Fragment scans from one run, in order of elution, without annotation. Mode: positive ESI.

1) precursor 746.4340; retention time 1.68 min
70.0668:27 84.0456:33 86.1011:26 115.0894:79 136.0806:100 137.0796:13 140.0766:11 141.1086:28 159.0830:11 167.0815:14 173.0962:14 186.1322:12 198.1288:11 203.1065:22 204.1435:10 226.1218:34 244.1388:12 247.1184:30 264.1391:16 274.1271:17 282.2884:24 295.9262:18 302.1433:23 310.1070:11 369.1521:15 384.3327:11 391.2499:13 407.2096:10 412.2369:26 433.2292:12 445.2087:13 447.1798:18 447.2696:29 458.3107:16 603.3159:10 635.6771:14

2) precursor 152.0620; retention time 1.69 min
72.9406:6 77.0495:6 81.0472:11 82.0411:6 82.0486:6 93.0092:6 93.0743:6 96.0525:6 102.0484:12 110.0405:26 111.0484:6 125.0473:6 127.0594:5 135.0325:100 137.0408:16 152.0616:34

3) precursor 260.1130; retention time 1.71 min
79.0615:5 91.0615:9 98.0660:7 104.0532:9 107.0523:14 115.0609:17 117.0595:7 118.9226:9 119.0530:6 127.0590:10 130.0695:100 131.0729:8 136.9363:8 142.0712:9 143.0774:99 144.0830:16 154.0724:79 155.0723:11 189.0771:8 190.0709:18 204.0919:6 214.0746:6 215.0956:8 216.0855:18 217.0903:68 218.1005:8 230.1029:82 231.1112:22 232.1157:38 233.1195:12 241.0889:13 242.0998:11 243.1098:15 245.0614:7 245.0823:4 260.1097:6

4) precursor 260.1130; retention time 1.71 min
77.0425:7 91.0565:4 95.0635:4 103.0543:9 107.0545:13 115.0577:16 118.9227:7 127.0551:6 128.0519:6 129.0671:4 130.0691:86 131.0714:7 142.0709:7 143.0785:100 144.0821:8 154.0693:53 167.0772:10 190.0754:6 200.9289:5 202.0751:5 203.0831:5 204.0957:7 215.0909:14 216.0810:27 217.0898:18 218.0968:11 230.1031:90 231.1056:20 232.1182:31 233.1239:7 234.1208:4 242.0994:5 243.0949:5 243.1124:10 245.0795:8

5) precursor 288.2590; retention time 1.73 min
86.0110:7 88.0797:100 89.0870:7 90.0777:9 91.0578:4 103.0580:9 115.0576:10 130.0706:16 135.0617:4 142.0726:6 144.0513:7 147.0447:8 155.0693:5 168.0351:5 169.0852:7 170.0722:7 177.1032:8 182.0082:5 186.0110:4 199.9367:9 205.0714:5 215.0760:6 216.1102:10 228.1187:5 228.9197:4 242.1046:5 243.0941:10 263.1467:6 270.2818:5 288.2625:4

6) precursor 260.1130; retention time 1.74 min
98.0633:5 103.0599:10 107.0495:5 115.0585:9 116.0604:7 117.0623:7 118.0679:4 118.9245:6 127.0602:11 128.0549:8 130.0688:92 131.0719:5 142.0700:5 143.0773:100 144.0829:19 154.0703:74 155.0706:5 167.0788:5 203.0881:9 204.0809:5 215.0886:5 217.0960:26 229.1002:6 230.1033:71 231.1107:34 232.1184:46 233.1180:11 241.0882:5 241.1017:4 242.1038:6 260.1126:6

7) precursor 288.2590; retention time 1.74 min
74.0660:13 79.0627:4 85.1053:5 88.0797:100 112.0368:9 116.0499:16 121.0393:9 122.0641:4 124.0846:5 130.0724:13 143.0697:7 145.0584:4 145.0773:4 146.0666:5 157.1011:6 158.0664:4 167.1159:5 176.9697:8 206.1069:4 212.8732:6 214.0852:4 226.1160:4 233.1168:4 242.2611:5 243.2605:8 249.1566:4 270.2365:10 271.1066:4 271.2444:5 272.0918:4

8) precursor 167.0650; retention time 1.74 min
65.0409:4 66.0470:5 77.0427:13 77.8714:6 79.0206:4 83.9326:5 84.0079:8 88.0358:4 97.0127:4 104.0524:5 108.0057:8 109.0165:32 109.1015:4 113.0416:4 114.0517:8 115.0601:8 124.0163:9 124.0225:7 124.0293:7 133.0095:9 135.0190:100 136.0244:17 137.0119:9 139.0435:9 140.0553:27 141.0559:8

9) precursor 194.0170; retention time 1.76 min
70.0705:5 70.9626:6 78.9870:6 92.0573:5 102.0356:12 107.0524:34 108.0065:39 109.0152:13 115.0569:9 116.0443:5 116.0510:5 117.0613:5 122.0114:23 129.0785:7 131.0485:8 133.0020:8 135.0149:22 135.0525:11 136.0269:34 137.0708:10 137.0827:23 138.0363:14 138.9560:24 140.0518:13 148.0305:10 150.0568:7 152.0967:7 153.0712:11 163.0892:11 163.1008:5 165.9844:100 166.9825:28 167.9971:15 168.0771:9 169.0858:18 194.0136:25

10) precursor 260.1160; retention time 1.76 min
103.0583:6 115.0578:18 116.0634:9 127.0579:11 128.0556:6 130.0690:97 131.0757:5 142.0704:8 143.0774:100 144.0826:12 154.0701:62 155.0766:6 202.0804:5 204.0836:5 215.0952:13 216.0878:7 217.0974:21 218.0950:5 230.1039:83 231.1088:31 232.1196:43 233.1230:13 241.0968:9 243.1138:10 260.1151:6

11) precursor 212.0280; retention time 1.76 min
92.0522:10 108.0080:11 109.0142:19 110.0223:8 122.0093:7 124.0262:23 135.0185:70 136.0255:37 140.0535:5 165.9837:21 167.9989:100 169.0013:7 169.9948:8

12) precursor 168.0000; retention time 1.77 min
63.0251:5 65.0402:5 66.0505:5 72.9386:7 77.0440:9 80.0556:11 81.0474:6 81.9923:13 83.0877:5 84.0469:6 85.0128:7 86.0075:7 87.0203:5 89.0419:7 90.0386:10 91.0604:9 92.0496:17 93.0537:12 108.0001:5 109.0146:75 110.0246:17 113.0372:16 115.0612:26 116.0607:6 124.0238:30 126.0232:6 128.0665:5 130.0647:6 134.0075:10 135.0189:100 136.0168:65 140.0582:10 141.0762:5 154.0580:38 166.0742:9 167.9986:15

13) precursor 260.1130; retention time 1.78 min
107.0498:5 115.0589:13 116.0659:5 117.0604:10 118.9224:5 127.0570:11 128.0542:9 130.0691:81 131.0704:5 142.0726:11 143.0773:100 144.0808:9 154.0706:36 189.0796:4 202.0893:5 215.0887:9 216.0884:11 217.0967:16 230.1026:56 231.1060:15 232.1176:24 233.1195:4 242.1012:6 243.1118:8 260.1155:7

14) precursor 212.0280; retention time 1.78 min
92.0533:6 108.0072:9 109.0144:19 110.0194:7 122.0117:4 124.0251:17 135.0183:62 136.0251:35 140.0562:4 165.9836:20 167.9989:100 169.0007:6 169.9974:4

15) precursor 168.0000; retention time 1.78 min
55.9384:6 77.0401:18 78.0494:15 80.0573:6 81.0573:5 81.9882:5 84.0485:7 89.0430:6 90.0368:11 91.0573:12 92.0540:30 103.0534:6 104.0586:6 108.0064:30 108.9979:5 109.0129:18 110.0270:8 115.0590:14 124.0229:11 127.0586:6 128.0668:5 130.0744:20 134.0085:11 135.0174:100 136.0256:60 137.0194:15 138.0530:6 139.0611:6 140.0565:32 141.0818:6 153.0432:10 165.0731:6 168.0027:27

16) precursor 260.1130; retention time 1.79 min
77.0433:8 91.0594:7 103.0576:10 107.0543:7 115.0595:14 116.0664:9 117.0599:11 127.0573:11 128.0552:16 130.0699:100 131.0719:5 142.0662:11 143.0773:99 144.0810:11 152.0675:7 154.0714:66 155.0750:5 202.0795:6 204.0879:12 215.0939:7 216.0900:7 217.0920:20 218.1022:4 230.1032:92 231.1118:24 232.1191:42 233.0948:6 233.1266:10 241.0938:6 243.1126:15 245.0798:9 260.1130:12

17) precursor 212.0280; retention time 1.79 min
92.0518:9 102.0379:5 108.0075:14 109.0140:18 110.0209:8 122.0111:6 124.0262:24 135.0183:58 136.0262:47 140.0535:10 165.9827:31 167.0677:7 167.9993:100 169.0004:9 169.9948:10 194.0201:6

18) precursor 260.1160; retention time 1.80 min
91.0560:8 104.0717:6 105.0624:7 107.0558:5 115.0580:18 116.0568:12 117.0635:6 127.0592:5 128.0563:9 130.0697:93 131.0732:7 142.0713:6 143.0778:100 144.0763:15 154.0700:43 166.0712:5 167.0737:5 202.0817:7 203.0905:5 204.0930:11 216.0906:5 217.0960:18 229.1019:5 230.1037:52 231.1073:19 232.1206:31 233.1212:6 241.0983:11 242.1084:7 243.1129:7 258.0948:7

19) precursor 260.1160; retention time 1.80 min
77.0436:5 79.0574:5 91.0589:12 103.0616:6 104.0574:6 115.0596:23 118.0713:9 118.9242:11 128.0565:6 130.0699:100 131.0720:13 135.0971:6 140.0549:7 142.0685:8 143.0790:80 144.0801:14 154.0699:72 155.0766:25 189.0729:7 201.1098:17 202.0828:8 203.0870:7 204.0860:11 205.0963:8 207.0870:7 215.0877:8 217.0905:27 217.1042:12 228.0953:8 229.1022:11 230.1019:77 231.1135:31 232.1194:46 233.0903:7 241.0955:9 243.1141:17

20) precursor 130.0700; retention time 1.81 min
75.0250:11 76.0389:7 77.0431:100 78.0399:5 78.0524:6 84.0453:5 98.9610:9 101.0393:5 102.0451:5 102.0531:5 103.0585:95 103.1017:6 105.0720:12 113.9722:7 124.9632:5 128.0567:46 130.0701:65

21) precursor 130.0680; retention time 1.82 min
74.9464:9 77.0429:100 78.0486:10 79.0625:4 91.0512:10 98.9653:4 99.9701:5 102.0479:29 103.0564:30 104.0628:5 105.0724:10 115.0557:5 115.0691:9 117.0684:7 126.9664:5 128.0509:6 130.0698:48

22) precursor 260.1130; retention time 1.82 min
91.0606:12 103.0577:9 107.0531:14 118.9230:21 130.0696:79 131.0699:9 136.9319:14 142.0706:7 143.0777:100 144.0799:14 151.0862:8 154.0735:51 155.0746:9 156.0805:19 158.9573:8 170.0959:9 183.0915:17 185.0795:10 189.0846:8 201.1113:48 204.0897:11 207.0889:13 213.0775:11 215.0976:15 216.0802:13 216.1023:7 217.0991:7 227.1248:8 229.0987:26 230.1021:84 231.1111:14 232.1193:26 233.1260:7 244.1283:10 245.0748:9 260.1115:12

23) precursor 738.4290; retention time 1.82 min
84.0448:20 86.1005:17 102.0562:44 115.0818:19 115.0917:75 119.0554:13 124.1156:17 136.0791:100 147.0486:9 169.1371:17 181.1033:21 198.1322:12 203.1130:12 226.1243:41 231.0992:16 243.1199:12 247.1162:10 249.1668:13 274.1246:20 278.1629:10 344.1708:16 345.7030:11 347.1398:13 356.1647:12 368.2836:12 389.1925:14 395.1984:9 412.2190:21 425.1425:11 533.2645:10 607.3174:16 620.3523:18 621.3785:15 645.4142:11 646.4329:20 730.3443:13

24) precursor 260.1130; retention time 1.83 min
84.0446:9 91.0563:12 103.0562:12 107.0525:27 108.0705:9 115.0590:22 118.0720:11 127.0589:9 129.0559:9 130.0679:79 131.0782:29 142.0643:13 143.0791:100 144.0814:22 154.0690:67 157.0763:11 166.0689:12 171.0880:12 201.1078:45 203.0924:18 207.0819:9 214.0819:9 216.0875:41 218.0840:27 220.9211:9 227.1136:16 228.1000:25 229.1029:15 230.1009:45 231.1107:39 232.1162:26 233.1237:17 234.0967:23 243.1199:44 244.1243:32 258.1005:12

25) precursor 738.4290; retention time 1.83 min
70.0666:9 84.0492:24 86.1021:21 102.0594:37 115.0906:100 136.0767:70 181.0992:13 183.1144:13 198.0451:12 198.1317:20 226.1227:67 226.2441:13 230.0835:12 231.1121:13 233.1304:7 241.0959:8 246.1333:11 247.1158:10 249.1660:20 269.1344:9 312.1557:10 330.1669:8 346.2275:7 347.1438:11 349.2483:7 365.1484:25 368.2739:7 368.2982:8 369.2831:9 389.1862:9 490.9990:13 542.3223:7 563.4424:12 620.3275:9 621.3312:11 717.6194:8

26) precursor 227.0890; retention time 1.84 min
125.0719:9 127.0593:55 128.0521:8 128.0634:35 129.0602:9 129.8985:9 130.0656:14 131.0726:8 137.0452:8 140.0545:48 141.0586:11 146.0631:9 153.0562:15 154.0703:100 155.0612:14 155.0716:13 156.0689:23 157.0790:18 157.0886:8 164.0551:35 166.0663:17 167.0638:23 177.0831:9 179.0713:8 181.0806:77 181.0944:21 182.0658:17 182.1001:17 183.0708:11 183.0929:18 184.1188:12 185.0728:40 191.0686:24 209.0758:16 210.0811:9 227.0882:24

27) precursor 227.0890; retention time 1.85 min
68.0148:9 80.0528:8 81.0732:8 89.0445:6 96.0093:9 99.9705:7 100.9353:11 103.0553:13 113.0437:6 120.0446:8 127.0550:22 128.0511:45 129.0684:10 130.0688:24 140.0536:34 143.0750:8 153.0620:6 154.0706:100 155.0626:44 155.0723:12 157.0832:12 158.0903:7 164.0528:32 167.0612:34 179.0680:13 181.0819:81 181.0974:35 182.0654:10 182.0854:24 183.1067:9 185.0735:9 191.0676:13 192.0627:9 209.0774:22 213.1020:8 214.1154:7

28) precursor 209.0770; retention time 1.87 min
74.0197:11 77.0437:20 78.9885:24 89.0421:38 96.9642:25 104.0578:18 107.0528:16 109.0864:12 113.0412:15 114.0391:15 115.0576:96 116.0589:15 117.0647:21 127.0591:92 128.0537:56 128.0621:18 133.0836:18 135.0224:11 136.0244:27 140.0539:100 142.0628:51 143.0688:25 146.0650:13 154.0725:56 154.0831:20 155.0653:21 166.0733:14 167.0898:13 168.0062:11 168.0713:32 169.0770:16 182.0914:15 183.0986:68 184.0952:11 194.0709:18 195.0841:20

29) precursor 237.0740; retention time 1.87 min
84.0865:18 91.0566:25 104.0534:36 104.9636:23 106.0751:36 107.0604:29 108.0839:21 109.0817:18 115.0597:27 121.0800:100 122.0918:41 130.0686:14 132.0606:16 132.9140:62 135.0927:78 136.8997:82 147.0906:14 147.1052:14 149.1118:23 150.9113:26 153.0706:20 154.0691:21 163.0952:17 164.0666:15 166.9588:14 169.0838:14 179.0656:87 180.0831:25 181.1053:31 192.0733:16 193.0775:15 200.9074:59 208.0897:20 209.1040:22 218.9216:47 221.1120:19

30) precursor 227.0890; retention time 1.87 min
79.0537:4 90.9518:5 95.0885:7 125.0648:5 127.0592:32 128.0561:24 129.0541:6 130.0708:9 140.0529:15 152.0575:5 153.0638:5 154.0697:60 155.0677:41 156.0726:12 157.0822:13 164.0508:19 165.0502:7 166.0580:8 167.0745:16 173.0690:8 179.0626:5 179.0866:4 181.0806:100 182.0704:9 182.0861:10 185.0772:7 191.0590:12 202.0821:5 209.0786:14

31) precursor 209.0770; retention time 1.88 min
84.9621:9 89.0476:8 90.0450:7 96.9649:10 107.0582:15 114.0419:8 115.0579:100 116.0537:26 117.0592:29 126.0528:9 127.0475:20 127.0547:22 127.0613:23 128.0524:39 128.0710:8 130.0711:18 138.1311:8 139.1237:7 140.0593:17 142.0424:7 142.0726:10 143.0673:29 154.0701:55 155.0697:11 156.0722:8 162.0613:7 166.0729:8 167.0682:16 168.0708:12 169.0834:35 181.0781:12 182.0853:15 183.0931:39 184.0999:8 194.0701:9 195.0722:7

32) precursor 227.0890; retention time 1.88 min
80.0493:17 82.0310:20 86.1017:18 93.0584:9 97.0994:12 103.0568:13 107.0508:15 113.0383:8 117.0805:9 127.0592:80 128.0630:64 129.0628:15 130.0683:49 130.0872:8 140.0538:46 146.0677:11 153.9844:12 154.0719:100 155.0679:65 156.0435:10 156.0733:35 156.0842:17 158.1097:12 164.0531:33 165.0590:18 167.0665:40 167.0798:12 168.0906:15 179.0691:29 180.0783:10 181.0815:96 182.0791:13 182.1026:15 191.0637:26 209.0789:35 210.0809:12

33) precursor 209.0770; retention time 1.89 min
78.9887:12 89.0425:20 90.0495:6 91.0577:11 107.0513:11 115.0570:100 116.0537:8 117.0614:67 118.0634:13 127.0575:27 127.0678:9 128.0582:20 128.0698:7 129.0749:7 130.0735:13 139.0383:8 140.0528:21 141.0610:20 142.0550:22 142.0669:41 143.0667:42 152.0608:7 154.0696:25 155.0670:11 156.0848:6 167.0673:19 167.9988:13 168.0715:25 169.0797:34 181.0804:10 182.0886:32 183.0973:18 184.1059:7 191.0732:7 193.0833:13 195.0849:15

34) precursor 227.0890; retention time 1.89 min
86.0991:12 95.0883:9 101.0416:18 102.0503:10 105.0734:12 116.0551:11 117.0604:7 125.0747:8 127.0563:55 128.0578:37 129.0546:33 130.0702:11 140.0571:49 154.0711:86 155.0617:10 155.0802:12 156.0819:11 164.0525:42 165.0473:8 167.0771:36 169.0911:9 170.0671:11 176.0668:9 181.0840:100 182.0669:11 182.0932:11 183.0586:13 185.0641:7 191.0621:9 191.0721:8 192.0739:12 199.0942:13 209.0811:14 213.1045:18 224.7751:13 227.0856:15

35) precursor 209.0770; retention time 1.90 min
66.0334:5 89.0431:14 90.0435:14 91.0577:19 107.0554:14 114.0496:5 115.0590:100 116.0516:19 116.0633:7 117.0614:46 118.0658:13 127.0630:8 128.0560:25 129.0690:19 130.0688:22 139.0526:6 140.0529:34 141.0592:35 142.0616:48 142.0778:8 143.0661:51 153.0659:7 154.0690:18 155.0642:21 156.0834:5 167.0649:13 168.0718:51 169.0827:19 181.0774:6 182.0909:32 183.0982:23 193.0893:11 194.0792:24 195.0704:5 195.0882:19 207.0741:6

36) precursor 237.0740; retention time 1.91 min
80.0502:10 81.0474:11 91.0578:15 94.0642:9 103.0601:11 108.0476:13 115.0511:9 117.0605:38 118.0643:18 121.0813:100 128.0497:11 129.0623:12 130.0607:16 130.0720:12 131.0816:11 132.9066:11 133.9081:11 135.0990:11 136.9003:16 138.8789:9 145.0940:9 147.0980:18 150.9196:10 154.0703:19 167.0784:10 177.2199:11 179.0678:25 181.0808:9 181.0991:10 194.0863:9 200.9122:14 206.0621:10 206.0819:13 218.9284:12 220.9236:9 223.1174:11

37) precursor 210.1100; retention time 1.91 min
70.0685:5 77.0393:7 78.9907:9 89.0439:9 90.0494:13 107.0526:6 108.0626:5 114.0487:7 115.0588:100 116.0551:19 117.0599:45 119.0971:4 120.0490:7 128.0544:18 129.0742:5 130.0725:7 136.0317:4 140.0543:25 141.0588:8 142.0687:43 143.0657:33 144.0675:5 155.0625:4 155.0744:11 156.0878:15 167.0685:13 168.0784:14 169.0829:22 170.0839:11 171.1014:5 181.0762:7 182.0929:25 183.0974:27 194.0826:9 195.0848:15 208.0883:5

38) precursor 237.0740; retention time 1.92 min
68.0517:7 72.9391:7 81.0325:7 81.0516:35 81.0753:6 84.0902:8 91.0576:12 95.0661:11 98.9249:6 103.0581:12 118.0612:6 120.0820:13 120.9605:6 121.0804:100 122.0823:14 122.1053:7 128.0654:22 130.0699:10 132.9105:28 136.1003:9 138.9539:6 149.9113:14 154.9097:14 167.0779:10 167.9212:10 168.0916:11 175.1325:6 179.0664:31 181.1071:23 186.0402:6 193.0791:6 200.9109:16 206.0827:6 212.0287:7 220.0882:7 235.1222:6

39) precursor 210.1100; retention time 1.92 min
70.0656:11 78.9886:14 90.0511:17 93.0509:9 98.0699:15 107.0522:20 115.0583:100 116.0517:17 117.0615:20 124.0262:7 127.0592:9 128.0535:9 130.0702:23 138.1309:8 139.0543:9 140.0565:22 141.0607:33 141.0705:8 142.0673:56 143.0629:48 143.0734:23 154.0702:17 155.0684:13 156.0698:10 165.0549:15 167.0624:15 168.0739:21 169.0782:23 181.0840:30 182.0863:11 183.0986:31 194.0774:26 195.0714:8 195.0858:31 208.0973:12 210.1098:95

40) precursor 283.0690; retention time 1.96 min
88.1200:11 93.0729:16 97.0356:8 100.0819:14 115.0609:21 126.0451:23 128.0535:14 139.0577:43 141.0735:28 142.0820:18 145.0560:8 148.0505:8 154.0488:9 156.0847:9 169.0694:49 169.0800:15 170.1569:100 171.1678:26 180.9209:18 181.9126:9 182.0403:7 195.0482:13 196.1038:19 196.9542:7 197.0619:12 198.9384:29 199.9321:23 204.0794:9 211.0494:13 212.0567:11 216.0305:9 216.9475:8 223.0453:12 225.0670:10 226.9348:11 238.0211:9
